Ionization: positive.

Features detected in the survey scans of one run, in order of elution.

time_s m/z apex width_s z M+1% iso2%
438 577.520 2.7e3 32 - - -
439 751.411 9.6e3 2 1 38 -
439 91.008 2.4e3 73 - - -
439 223.987 2.2e3 12 - - -
439 444.440 3.6e3 7 1 24 -
439 492.344 5.7e3 3 - - -
440 526.430 4.0e3 6 1 28 -
440 247.167 2.1e3 30 - - -
440 377.265 5.6e3 3 1 26 -
440 439.235 4.3e3 3 1 23 -
440 746.569 3.6e3 4 - - -
440 319.196 2.1e3 3 - - -
440 355.282 5.1e3 9 1 36 -
440 263.237 5.0e3 3 - - -
440 337.272 4.1e3 3 - - -
440 319.190 2.3e3 5 - - -
440 230.138 2.1e3 3 - - -
441 582.372 2.8e3 7 - - -
441 280.098 2.4e3 2 - - -
441 371.765 2.2e3 53 - - -
442 752.542 5.6e3 4 - - -
442 443.335 2.6e3 7 - - -
442 702.538 3.2e3 4 - - -
442 340.393 5.9e3 4 1 24 -
442 311.255 3.8e3 6 - - -
442 372.271 2.6e3 50 - - -
442 382.439 2.5e3 3 - - -
443 412.777 2.4e3 73 - - -
443 398.761 4.8e3 70 - - -
443 247.163 2.1e3 2 - - -
444 201.974 4.6e3 91 - - -
444 658.510 3.0e3 3 1 43 -
444 461.286 2.9e3 4 - - -
444 239.966 2.8e3 3 - - -
444 384.382 2.4e3 1 1 30 -
444 236.073 2.3e3 4 - - -
444 365.139 2.1e3 2 - - -
444 614.483 3.4e3 3 1 49 -
445 751.395 7.0e3 2 1 44 18
445 257.939 2.1e3 6 - - -
445 478.328 6.1e3 57 - - -
445 305.157 2.7e3 30 - - -
446 752.544 5.9e3 2 - - -
446 756.553 2.3e3 4 - - -
446 733.401 4.6e3 3 1 42 -
446 570.457 4.1e3 3 1 35 -
446 880.421 1.3e4 3 1 45 19
447 371.264 4.8e3 55 - - -
447 858.435 2.9e3 3 1 51 -
447 582.368 2.9e3 9 - - -
447 239.962 2.6e3 3 - - -
447 694.463 2.3e3 3 1 36 -
447 832.584 3.2e3 8 - - -
448 526.431 4.3e3 4 1 29 -
448 311.235 2.7e3 2 - - -
448 373.211 3.6e3 3 - - -
448 351.215 2.6e3 3 - - -
448 435.180 2.2e3 3 - - -
448 878.402 2.2e3 3 1 64 -
448 387.166 3.2e3 3 1 29 -
449 349.184 2.1e3 30 - - -
449 482.405 3.1e3 3 1 27 -
449 284.910 3.4e3 9 1 22 -
449 111.091 2.8e3 5 - - -
449 190.107 2.3e3 8 - - -
449 165.112 2.2e3 34 - - -
450 337.104 4.5e3 69 - - -
450 341.304 2.6e3 17 - - -
450 583.322 2.5e3 8 - - -
450 378.296 6.3e3 6 1 21 -
450 443.334 2.4e3 4 - - -
450 554.478 2.2e3 3 1 37 -
450 118.121 1.5e4 23 - - -
450 236.073 2.6e3 7 - - -
450 332.332 1.0e4 2 - - -
450 198.940 8.9e3 1 - - -
450 101.950 8.4e3 2 - - -
450 338.342 8.0e3 10 - - -
450 310.311 6.6e3 2 - - -
450 255.946 5.8e3 1 - - -
450 316.932 4.6e3 2 - - -
450 319.195 4.1e3 2 - - -
450 132.055 3.3e3 2 - - -
450 159.028 2.4e3 15 - - -
451 642.580 3.1e3 12 - - -
451 560.414 2.8e3 18 - - -
451 623.320 2.5e3 3 - - -
451 256.263 1.2e4 4 - - -
451 744.554 5.0e3 20 1 36 -
451 166.104 3.3e3 7 - - -
451 258.130 2.4e3 20 - - -
451 811.604 6.7e3 13 - - -
451 407.258 4.0e3 10 1 22 -
451 756.545 2.9e3 10 - - -
451 447.248 2.3e3 10 - - -
452 546.486 7.1e3 7 - - -
452 309.241 4.2e3 3 - - -
452 547.483 2.5e3 4 - - -
452 796.523 2.0e3 14 1 43 -
452 623.311 2.3e3 6 - - -
